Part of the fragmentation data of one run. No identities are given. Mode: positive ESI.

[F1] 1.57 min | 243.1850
79.055 [4]
81.071 [21]
84.082 [25]
95.086 [6]
102.093 [100]
103.097 [8]
121.101 [5]
123.118 [37]
128.109 [11]
153.068 [4]
209.065 [5]

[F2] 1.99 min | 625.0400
477.990 [4]
540.006 [10]
558.017 [4]
622.029 [100]
623.032 [17]

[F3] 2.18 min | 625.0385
477.990 [4]
540.006 [10]
558.016 [4]
622.029 [100]
623.032 [18]

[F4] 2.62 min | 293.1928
67.056 [4]
81.071 [6]
84.081 [10]
95.087 [5]
99.045 [8]
101.025 [6]
102.092 [78]
123.119 [52]
124.122 [6]
128.106 [12]
145.051 [75]
146.055 [3]
162.079 [5]
193.141 [4]
202.109 [100]
203.115 [10]
204.117 [3]
228.127 [6]
284.188 [3]

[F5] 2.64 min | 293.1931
81.071 [21]
84.082 [12]
95.087 [7]
99.046 [12]
101.025 [8]
102.093 [98]
103.095 [4]
123.118 [54]
124.121 [5]
128.109 [8]
145.051 [71]
146.054 [6]
202.109 [100]
203.113 [11]
228.126 [8]

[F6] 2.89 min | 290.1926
81.072 [10]
84.084 [14]
99.043 [15]
101.025 [10]
102.092 [48]
123.118 [50]
128.109 [6]
143.093 [6]
145.051 [83]
146.054 [11]
162.079 [7]
193.141 [7]
202.108 [100]
215.023 [6]
228.122 [10]
284.189 [6]

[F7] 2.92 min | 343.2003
84.083 [7]
99.045 [7]
102.092 [11]
123.118 [18]
145.051 [49]
146.053 [5]
178.122 [6]
202.109 [100]
203.114 [11]
228.123 [9]
243.146 [5]

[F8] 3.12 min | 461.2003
89.060 [2]
129.104 [1]
133.089 [2]
177.116 [2]
285.131 [1]
459.186 [21]
461.201 [100]

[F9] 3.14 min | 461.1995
179.051 [2]
459.185 [36]
461.200 [100]

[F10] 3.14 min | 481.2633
84.046 [5]
84.078 [8]
86.097 [13]
110.073 [7]
129.105 [12]
159.090 [5]
244.127 [5]
479.253 [10]
481.262 [100]

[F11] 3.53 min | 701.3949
602.018 [2]
644.013 [10]
645.017 [1]
701.391 [100]

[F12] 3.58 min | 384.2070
289.504 [17]
313.209 [22]
384.207 [100]

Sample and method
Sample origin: Mus musculus
Acquired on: impact
Preparation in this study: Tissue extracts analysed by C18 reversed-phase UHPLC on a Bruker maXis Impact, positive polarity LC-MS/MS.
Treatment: Trichomonas colonization
Material: vagina
Method: C18 RP-UHPLC positive maXis Impact
